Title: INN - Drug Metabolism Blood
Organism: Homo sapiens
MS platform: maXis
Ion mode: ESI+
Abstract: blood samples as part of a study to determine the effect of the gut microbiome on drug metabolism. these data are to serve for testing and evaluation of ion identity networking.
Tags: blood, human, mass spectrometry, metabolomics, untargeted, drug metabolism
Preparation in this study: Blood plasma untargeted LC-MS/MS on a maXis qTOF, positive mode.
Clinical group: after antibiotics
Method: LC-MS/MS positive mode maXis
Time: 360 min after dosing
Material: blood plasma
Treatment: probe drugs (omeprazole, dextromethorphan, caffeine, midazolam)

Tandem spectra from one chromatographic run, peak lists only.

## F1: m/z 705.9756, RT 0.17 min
abundant (over 50%): [644.010]
less abundant (10 to 50%): [645.013 / 646.019]
low abundance (up to 10%): [84.079 / 250.827 / 292.894 / 341.058 / 446.985 / 474.857 / 486.852 / 522.975 / 563.314 / 572.857 / 600.828 / 602.029 / 603.033 / 606.941 / 644.543 / 644.931 / 658.857 / 674.459 / 705.980]

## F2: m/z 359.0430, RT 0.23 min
abundant (over 50%): [359.043]
less abundant (10 to 50%): [269.048]
low abundance (up to 10%): [90.974 / 96.919 / 98.917 / 120.003 / 138.054 / 160.032 / 165.011 / 173.997 / 180.905 / 199.990 / 204.027 / 205.020 / 216.027 / 255.033 / 271.045 / 287.060 / 288.303 / 297.042 / 301.037 / 315.055]

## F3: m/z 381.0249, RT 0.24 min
abundant (over 50%): [203.053 / 381.025]
low abundance (up to 10%): [80.945 / 82.944 / 114.889 / 132.006 / 140.905 / 164.928 / 199.988 / 200.041 / 214.889 / 255.034 / 256.818 / 269.052 / 283.030 / 291.153 / 295.017 / 309.040 / 323.016 / 337.027 / 338.043 / 353.036]

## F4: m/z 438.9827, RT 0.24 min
abundant (over 50%): [403.006]
less abundant (10 to 50%): [80.946 / 381.025 / 396.994 / 404.008]
low abundance (up to 10%): [112.895 / 164.926 / 191.043 / 199.998 / 234.897 / 256.823 / 261.015 / 261.042 / 263.009 / 266.843 / 282.893 / 293.098 / 323.016 / 323.042 / 382.021 / 399.017 / 438.977]

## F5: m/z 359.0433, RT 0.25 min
abundant (over 50%): [359.042]
less abundant (10 to 50%): [269.049]
low abundance (up to 10%): [96.919 / 146.017 / 159.987 / 160.038 / 162.051 / 178.007 / 178.063 / 187.045 / 199.990 / 204.022 / 226.006 / 240.967 / 255.032 / 257.046 / 270.055 / 271.058 / 287.062 / 301.038 / 302.041 / 315.052]

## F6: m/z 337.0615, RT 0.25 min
abundant (over 50%): [337.062]
less abundant (10 to 50%): [204.022]
low abundance (up to 10%): [90.974 / 112.085 / 132.003 / 138.053 / 146.016 / 155.081 / 160.034 / 164.030 / 175.041 / 178.011 / 203.072 / 205.033 / 221.088 / 233.052 / 235.063 / 247.066 / 261.043 / 279.052 / 293.072 / 299.005]

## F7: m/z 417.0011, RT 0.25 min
abundant (over 50%): [381.025]
less abundant (10 to 50%): [359.042 / 382.024]
low abundance (up to 10%): [96.920 / 184.032 / 199.990 / 208.010 / 226.001 / 232.897 / 236.997 / 255.030 / 269.046 / 301.042 / 303.121 / 323.018 / 335.015 / 337.036 / 353.029 / 375.006 / 380.946 / 383.032 / 416.996]

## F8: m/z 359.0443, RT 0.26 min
abundant (over 50%): [359.044]
less abundant (10 to 50%): [269.048]
low abundance (up to 10%): [104.990 / 112.895 / 135.007 / 178.007 / 178.058 / 191.042 / 199.990 / 203.047 / 204.023 / 226.007 / 240.965 / 255.029 / 257.048 / 258.055 / 270.052 / 287.052 / 301.039 / 302.039 / 315.056 / 316.063]

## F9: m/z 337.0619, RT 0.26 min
abundant (over 50%): [337.062]
less abundant (10 to 50%): [279.056]
low abundance (up to 10%): [132.002 / 138.052 / 146.017 / 160.035 / 172.980 / 173.140 / 175.044 / 178.007 / 203.053 / 203.079 / 204.025 / 217.064 / 221.088 / 233.054 / 235.069 / 247.062 / 261.045 / 265.071 / 293.072 / 294.062]

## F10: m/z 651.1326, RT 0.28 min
abundant (over 50%): [315.081 / 359.044]
less abundant (10 to 50%): [316.083 / 651.135]
low abundance (up to 10%): [203.053 / 269.048 / 301.039 / 317.088 / 337.062 / 360.048 / 361.048 / 375.007 / 381.031 / 403.009 / 438.986 / 472.980]

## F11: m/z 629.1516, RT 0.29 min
abundant (over 50%): [337.062]
less abundant (10 to 50%): [315.081 / 338.065]
low abundance (up to 10%): [204.024 / 233.053 / 247.065 / 279.055 / 339.067 / 353.029 / 629.151]

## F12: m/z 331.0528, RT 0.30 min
abundant (over 50%): [331.053]
less abundant (10 to 50%): [243.065 / 287.056]
low abundance (up to 10%): [124.008 / 164.932 / 168.122 / 181.068 / 183.041 / 199.073 / 203.035 / 206.062 / 211.113 / 225.057 / 245.044 / 261.074 / 269.056 / 287.107 / 288.059 / 305.060 / 306.066 / 312.079 / 324.986]

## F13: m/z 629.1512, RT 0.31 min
abundant (over 50%): [337.062]
less abundant (10 to 50%): [315.082 / 338.068]
low abundance (up to 10%): [204.026 / 279.057 / 316.084 / 339.062 / 629.152]

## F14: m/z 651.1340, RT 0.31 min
abundant (over 50%): [315.081 / 359.043]
less abundant (10 to 50%): [651.133]
low abundance (up to 10%): [182.045 / 199.989 / 269.051 / 301.038 / 316.083 / 317.079 / 337.065 / 353.033 / 355.031 / 357.021 / 360.049 / 375.014 / 381.027 / 403.012]

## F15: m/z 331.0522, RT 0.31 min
abundant (over 50%): [331.053]
less abundant (10 to 50%): [243.068 / 287.059 / 305.069]
low abundance (up to 10%): [128.986 / 172.029 / 181.066 / 194.045 / 197.059 / 199.034 / 203.055 / 207.044 / 225.052 / 229.006 / 261.077 / 269.043 / 279.083 / 285.064 / 287.120 / 288.161 / 326.067 / 328.895]

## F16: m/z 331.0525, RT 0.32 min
abundant (over 50%): [331.052]
less abundant (10 to 50%): [225.056 / 287.049 / 305.069]
low abundance (up to 10%): [134.999 / 144.032 / 149.072 / 150.976 / 162.047 / 164.931 / 183.043 / 189.013 / 199.072 / 207.045 / 212.074 / 212.107 / 243.064 / 269.040 / 273.052 / 288.153 / 289.062 / 289.160]

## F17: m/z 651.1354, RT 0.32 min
abundant (over 50%): [315.080 / 359.044]
less abundant (10 to 50%): [360.046 / 651.134]
low abundance (up to 10%): [197.102 / 255.028 / 269.050 / 283.029 / 288.063 / 301.035 / 315.015 / 316.084 / 317.090 / 337.057 / 338.060 / 355.044 / 357.027 / 361.053 / 375.031 / 457.028 / 473.014 / 484.112]

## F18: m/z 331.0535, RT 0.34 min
abundant (over 50%): [331.052]
less abundant (10 to 50%): [287.058 / 305.069]
low abundance (up to 10%): [137.003 / 158.014 / 162.049 / 170.037 / 183.044 / 194.042 / 200.042 / 203.052 / 207.018 / 207.039 / 215.020 / 227.036 / 241.089 / 243.067 / 268.993 / 269.054 / 287.015 / 287.119 / 306.079]

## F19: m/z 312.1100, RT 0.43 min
abundant (over 50%): [132.100]
less abundant (10 to 50%): [86.094 / 104.052 / 120.054 / 133.029 / 135.002 / 150.058 / 165.057 / 182.039 / 182.080 / 192.074 / 248.098 / 276.093 / 277.099]
low abundance (up to 10%): [127.038 / 133.108 / 151.042 / 152.058 / 224.033 / 230.081 / 257.076 / 278.105]

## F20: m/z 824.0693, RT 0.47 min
abundant (over 50%): [203.055 / 644.012]
less abundant (10 to 50%): [645.014]
low abundance (up to 10%): [203.007 / 204.058 / 315.101 / 316.074 / 317.080 / 338.064 / 359.036 / 449.330 / 526.526 / 535.521 / 607.023 / 625.146 / 643.043 / 643.077 / 644.953 / 646.057 / 666.558 / 673.045 / 746.128]

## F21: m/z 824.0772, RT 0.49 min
abundant (over 50%): [644.013]
less abundant (10 to 50%): [203.054 / 645.023]
low abundance (up to 10%): [315.080 / 318.057 / 359.056 / 394.963 / 404.949 / 464.849 / 529.026 / 539.004 / 569.069 / 570.014 / 610.431 / 641.045 / 646.039 / 651.147 / 689.114 / 748.023 / 748.994 / 755.016 / 800.996]

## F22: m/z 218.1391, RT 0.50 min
abundant (over 50%): [218.141]
less abundant (10 to 50%): [85.028 / 172.103 / 175.034]
low abundance (up to 10%): [80.948 / 84.958 / 102.053 / 130.048 / 144.111 / 159.069 / 182.924 / 189.093 / 199.112]

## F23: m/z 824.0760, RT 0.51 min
abundant (over 50%): [644.010]
less abundant (10 to 50%): [203.053 / 315.091 / 645.014]
low abundance (up to 10%): [204.055 / 209.039 / 219.033 / 316.135 / 359.041 / 411.991 / 459.731 / 534.989 / 551.008 / 642.040 / 643.881 / 645.892 / 646.017 / 682.816 / 685.031 / 720.465 / 728.028 / 777.007]

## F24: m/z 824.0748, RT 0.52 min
abundant (over 50%): [644.007]
less abundant (10 to 50%): [203.053 / 204.056 / 315.081 / 644.985]
low abundance (up to 10%): [117.039 / 151.060 / 186.116 / 200.034 / 219.023 / 236.983 / 295.160 / 371.024 / 452.940 / 465.008 / 499.978 / 643.837 / 643.936 / 656.243 / 669.077 / 675.189 / 792.965]

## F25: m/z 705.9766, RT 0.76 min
abundant (over 50%): [644.008]
less abundant (10 to 50%): [644.084 / 645.020 / 705.983]
low abundance (up to 10%): [176.872 / 210.051 / 350.951 / 352.046 / 377.791 / 382.043 / 434.075 / 490.853 / 503.030 / 519.922 / 546.167 / 571.067 / 602.964 / 612.028 / 617.011 / 643.932 / 644.854 / 650.191]

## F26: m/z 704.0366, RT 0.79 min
abundant (over 50%): [644.013]
less abundant (10 to 50%): [645.015]
low abundance (up to 10%): [101.033 / 135.008 / 203.049 / 443.986 / 459.030 / 470.211 / 480.956 / 522.942 / 526.918 / 554.905 / 562.798 / 577.825 / 582.966 / 595.046 / 601.905 / 643.918 / 646.036 / 662.678 / 664.981 / 680.013]

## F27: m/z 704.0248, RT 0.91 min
abundant (over 50%): [644.013]
less abundant (10 to 50%): [645.013]
low abundance (up to 10%): [426.913 / 430.137 / 454.952 / 477.976 / 509.002 / 525.356 / 602.040 / 615.253 / 640.938 / 646.017 / 647.013 / 648.753]

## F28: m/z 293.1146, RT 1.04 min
abundant (over 50%): [160.060]
less abundant (10 to 50%): [132.065 / 161.062]
low abundance (up to 10%): [114.053 / 128.983 / 133.066 / 226.041 / 251.039 / 253.076]

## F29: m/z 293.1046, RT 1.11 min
abundant (over 50%): [160.060]
less abundant (10 to 50%): [132.065 / 133.065 / 256.115]
low abundance (up to 10%): [170.069 / 218.080 / 220.971 / 228.000 / 249.004 / 276.127]

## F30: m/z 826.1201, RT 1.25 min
abundant (over 50%): [205.098 / 622.027]
less abundant (10 to 50%): [188.069 / 203.053 / 583.330 / 623.034 / 644.017]
low abundance (up to 10%): [115.055 / 144.076 / 147.064 / 204.052 / 206.093 / 415.967 / 441.166 / 475.996 / 516.907 / 539.996 / 586.113 / 621.741 / 622.961 / 630.736 / 663.036]

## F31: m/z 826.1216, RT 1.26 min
abundant (over 50%): [622.032]
less abundant (10 to 50%): [188.070 / 205.098 / 623.029]
low abundance (up to 10%): [203.050 / 206.110 / 208.064 / 396.024 / 476.000 / 477.996 / 540.004 / 558.032 / 585.966 / 599.977 / 602.493 / 621.443 / 623.097 / 628.914 / 644.015 / 645.022 / 680.925 / 764.906]

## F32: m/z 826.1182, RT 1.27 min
abundant (over 50%): [622.029]
less abundant (10 to 50%): [188.070 / 205.099 / 623.035]
low abundance (up to 10%): [146.059 / 171.070 / 189.071 / 201.089 / 203.051 / 206.102 / 315.077 / 391.978 / 472.985 / 477.993 / 540.001 / 624.025 / 644.010 / 661.048 / 699.960 / 732.127 / 737.632 / 800.631]

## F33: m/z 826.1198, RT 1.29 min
abundant (over 50%): [622.030]
less abundant (10 to 50%): [188.070 / 205.098 / 623.027]
low abundance (up to 10%): [189.076 / 203.053 / 205.052 / 206.101 / 249.061 / 371.974 / 391.982 / 393.970 / 475.989 / 477.987 / 480.006 / 540.003 / 558.009 / 624.026 / 644.004 / 645.013 / 694.876 / 802.072]

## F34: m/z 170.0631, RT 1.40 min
abundant (over 50%): [170.061]
less abundant (10 to 50%): [84.957 / 142.065]
low abundance (up to 10%): [110.973 / 116.059 / 151.036]

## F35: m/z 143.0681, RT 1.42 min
abundant (over 50%): [84.958 / 143.070]
less abundant (10 to 50%): [91.052 / 115.051 / 117.056 / 122.019]

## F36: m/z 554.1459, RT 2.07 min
abundant (over 50%): [214.053]
less abundant (10 to 50%): [165.070 / 231.072 / 341.101 / 397.067 / 554.145]
low abundance (up to 10%): [130.107 / 164.052 / 167.099 / 168.010 / 195.022 / 215.065 / 229.176 / 275.790 / 296.161 / 342.094 / 362.053 / 440.103 / 494.902 / 503.144 / 504.908 / 552.589]

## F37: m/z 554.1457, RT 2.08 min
abundant (over 50%): [214.053]
less abundant (10 to 50%): [167.092 / 184.100 / 195.021 / 215.060 / 341.110]
low abundance (up to 10%): [152.068 / 153.073 / 154.183 / 166.034 / 168.010 / 185.099 / 196.045 / 213.990 / 216.047 / 307.154 / 378.102 / 383.205 / 385.967 / 498.914 / 552.601 / 554.149]

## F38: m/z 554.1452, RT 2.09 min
abundant (over 50%): [214.053]
less abundant (10 to 50%): [150.053 / 167.093 / 184.098 / 195.026 / 215.059 / 341.097 / 397.926 / 463.495 / 536.118 / 554.145]
low abundance (up to 10%): [152.071 / 165.064 / 196.041 / 197.037 / 318.112 / 342.101 / 348.812 / 491.143 / 496.973 / 497.902 / 515.019]

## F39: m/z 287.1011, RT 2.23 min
abundant (over 50%): [287.103]
less abundant (10 to 50%): [123.052 / 152.030 / 270.068]
low abundance (up to 10%): [80.945 / 169.054 / 242.106 / 242.151 / 282.940]

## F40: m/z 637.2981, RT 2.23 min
abundant (over 50%): [258.187 / 637.296]
less abundant (10 to 50%): [259.192]
low abundance (up to 10%): [126.053 / 199.107 / 237.979 / 259.062 / 260.947 / 284.983 / 313.028 / 361.018 / 373.678 / 434.213 / 525.000 / 532.457 / 535.812 / 556.942 / 563.038 / 580.209 / 602.035 / 603.040 / 614.096]

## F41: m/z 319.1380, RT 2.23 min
abundant (over 50%): [319.139]
less abundant (10 to 50%): [195.037 / 257.240 / 261.132 / 262.131 / 317.177]
low abundance (up to 10%): [126.053 / 130.000 / 212.104 / 252.949 / 258.181 / 258.936 / 259.184 / 299.272 / 304.170]

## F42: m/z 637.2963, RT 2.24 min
abundant (over 50%): [637.295]
less abundant (10 to 50%): [258.182 / 259.190]
low abundance (up to 10%): [156.077 / 199.109 / 200.974 / 296.979 / 309.085 / 317.052 / 325.043 / 361.039 / 362.112 / 404.973 / 468.941 / 492.885 / 498.050 / 534.587 / 544.013 / 576.895 / 605.354 / 612.503 / 617.268]

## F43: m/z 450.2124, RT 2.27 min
abundant (over 50%): [450.215]
less abundant (10 to 50%): [274.182]
low abundance (up to 10%): [175.787 / 201.127 / 214.917 / 276.187 / 286.123 / 289.061 / 302.076 / 331.077 / 336.937 / 340.068 / 347.006 / 350.180 / 381.043 / 408.215 / 429.066]

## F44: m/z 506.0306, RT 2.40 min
abundant (over 50%): [506.031]
less abundant (10 to 50%): [159.091 / 201.123 / 252.143 / 288.202 / 303.167 / 475.265]
low abundance (up to 10%): [133.093 / 147.079 / 228.097 / 277.142 / 313.681 / 379.176 / 379.728 / 405.733 / 407.693 / 459.249 / 470.219 / 480.300 / 492.603 / 501.519 / 503.269]

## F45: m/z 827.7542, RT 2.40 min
abundant (over 50%): [149.023 / 195.109 / 203.056 / 208.143 / 211.135 / 308.156 / 355.151 / 419.199 / 508.250 / 544.196 / 587.879 / 611.161 / 626.685 / 680.932 / 738.311 / 745.386 / 749.091 / 752.754 / 767.145 / 770.224 / 773.894 / 818.234]

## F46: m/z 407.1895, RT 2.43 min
abundant (over 50%): [407.191]
less abundant (10 to 50%): [175.119 / 349.189]
low abundance (up to 10%): [86.098 / 125.059 / 149.988 / 159.002 / 159.094 / 183.117 / 211.147 / 262.140 / 276.968 / 277.153 / 286.143 / 287.102 / 344.894 / 349.133 / 371.942 / 387.730 / 397.135 / 401.299 / 405.252]

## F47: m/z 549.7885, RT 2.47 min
abundant (over 50%): [549.788]
less abundant (10 to 50%): [110.072 / 296.151 / 324.142]
low abundance (up to 10%): [130.067 / 159.093 / 175.114 / 195.090 / 201.122 / 249.104 / 276.969 / 306.127 / 316.125 / 331.651 / 359.193 / 434.122 / 479.521 / 486.919 / 488.325 / 489.327 / 533.036 / 540.786]

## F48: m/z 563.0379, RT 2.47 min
abundant (over 50%): [293.015]
less abundant (10 to 50%): [294.015 / 311.019]
low abundance (up to 10%): [171.066 / 295.009 / 314.994 / 336.382 / 382.933 / 402.950 / 411.029 / 414.440 / 458.949 / 480.981 / 485.169 / 503.115 / 513.966 / 521.993 / 545.777 / 547.234 / 552.769 / 560.793 / 561.267]

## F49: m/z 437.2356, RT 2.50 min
abundant (over 50%): [437.237]
less abundant (10 to 50%): [324.039]
low abundance (up to 10%): [136.087 / 137.070 / 164.118 / 216.123 / 220.110 / 235.151 / 255.161 / 293.024 / 314.999 / 316.911 / 316.994 / 332.026 / 350.217 / 360.895 / 375.119 / 392.160 / 394.247 / 406.236 / 422.994 / 435.207]

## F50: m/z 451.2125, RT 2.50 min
abundant (over 50%): [451.216]
less abundant (10 to 50%): [264.996 / 393.214 / 408.949]
low abundance (up to 10%): [246.084 / 270.919 / 280.044 / 301.003 / 301.046 / 321.226 / 330.963 / 334.019 / 335.948 / 359.245 / 364.953 / 374.873 / 375.111 / 381.004 / 386.162 / 394.220 / 397.480 / 403.272]

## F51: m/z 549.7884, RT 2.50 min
abundant (over 50%): [549.785]
less abundant (10 to 50%): [110.069 / 165.031 / 175.119 / 296.157 / 385.279 / 426.759 / 436.176 / 476.764]
low abundance (up to 10%): [229.147 / 233.143 / 240.156 / 271.179 / 274.932 / 309.120 / 375.141 / 404.928 / 469.275 / 481.263 / 512.115 / 525.528 / 548.074]

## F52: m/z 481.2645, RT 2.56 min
abundant (over 50%): [481.261]
less abundant (10 to 50%): [409.490]
low abundance (up to 10%): [148.074 / 173.127 / 204.886 / 222.872 / 254.168 / 275.062 / 288.200 / 293.067 / 295.023 / 304.153 / 305.215 / 306.927 / 308.064 / 312.931 / 338.972 / 375.071 / 391.091 / 423.134 / 475.244 / 479.333]

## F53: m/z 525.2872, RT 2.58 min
abundant (over 50%): [525.288]
low abundance (up to 10%): [157.075 / 166.087 / 169.084 / 266.950 / 269.123 / 279.047 / 309.190 / 313.135 / 322.948 / 332.086 / 404.768 / 420.439 / 435.992 / 453.451 / 464.567 / 484.891 / 490.276 / 496.894 / 512.779 / 523.050 / 523.211]

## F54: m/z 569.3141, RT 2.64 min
abundant (over 50%): [569.313]
less abundant (10 to 50%): [389.969 / 482.911]
low abundance (up to 10%): [118.120 / 133.086 / 217.106 / 230.163 / 270.855 / 291.117 / 298.951 / 314.172 / 322.036 / 353.050 / 363.067 / 377.191 / 429.260 / 452.002 / 467.217 / 474.173 / 506.308 / 523.280 / 567.108]

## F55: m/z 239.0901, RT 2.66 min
abundant (over 50%): [239.091]
less abundant (10 to 50%): [120.080]
low abundance (up to 10%): [115.051 / 177.031 / 179.021 / 180.981 / 192.104 / 193.098 / 196.103 / 207.026 / 213.062 / 214.261]

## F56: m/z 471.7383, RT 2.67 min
abundant (over 50%): [86.095]
less abundant (10 to 50%): [132.102 / 245.184 / 306.122 / 324.145 / 349.652 / 397.185 / 453.185]
low abundance (up to 10%): [102.052 / 111.067 / 136.088 / 173.132 / 293.179 / 296.149 / 297.151 / 316.134 / 326.145 / 341.139 / 392.188 / 421.478 / 450.997 / 469.306]

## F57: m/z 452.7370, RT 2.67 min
abundant (over 50%): [209.164 / 263.142 / 350.169 / 370.201 / 435.330]
less abundant (10 to 50%): [112.077 / 157.096 / 185.092 / 210.152 / 217.032 / 245.059 / 251.122 / 264.143 / 303.082 / 312.668 / 319.064 / 322.179 / 351.086 / 370.703 / 381.215 / 414.271 / 451.213]

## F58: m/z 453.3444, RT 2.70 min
abundant (over 50%): [453.340]
less abundant (10 to 50%): [209.164 / 263.139 / 435.336]
low abundance (up to 10%): [215.063 / 223.163 / 226.186 / 228.156 / 278.973 / 299.170 / 313.168 / 321.670 / 331.046 / 336.214 / 338.935 / 340.106 / 359.000 / 370.197 / 396.979 / 409.245 / 430.934 / 436.349]

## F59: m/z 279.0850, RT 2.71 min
abundant (over 50%): [261.073]
less abundant (10 to 50%): [149.024 / 169.017 / 193.056 / 217.088 / 223.184 / 234.056 / 261.311 / 262.075 / 264.144 / 265.041]

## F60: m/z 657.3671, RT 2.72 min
abundant (over 50%): [657.373]
less abundant (10 to 50%): [277.970 / 533.435 / 562.805 / 637.064]
low abundance (up to 10%): [175.040 / 301.071 / 318.104 / 337.056 / 338.065 / 363.099 / 391.169 / 419.852 / 449.951 / 475.954 / 556.510 / 571.021 / 601.071 / 621.082 / 622.086 / 624.099 / 654.888]

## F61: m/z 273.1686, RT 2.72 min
abundant (over 50%): [273.165]
low abundance (up to 10%): [170.971 / 201.858 / 213.114 / 240.092]

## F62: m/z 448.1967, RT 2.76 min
abundant (over 50%): [448.198]
less abundant (10 to 50%): [199.119 / 241.001 / 272.166 / 273.116]
low abundance (up to 10%): [175.024 / 185.097 / 201.775 / 207.076 / 252.103 / 283.108 / 305.048 / 315.185 / 321.998 / 345.311 / 353.948 / 359.248 / 385.181 / 408.934 / 431.105 / 443.131]

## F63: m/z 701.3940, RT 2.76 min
abundant (over 50%): [644.008]
low abundance (up to 10%): [167.083 / 305.059 / 318.270 / 389.025 / 409.076 / 423.040 / 454.952 / 509.997 / 527.123 / 540.438 / 559.293 / 567.076 / 581.214 / 593.583 / 596.887 / 643.911 / 645.024 / 646.051 / 646.677 / 664.393 / 676.006]
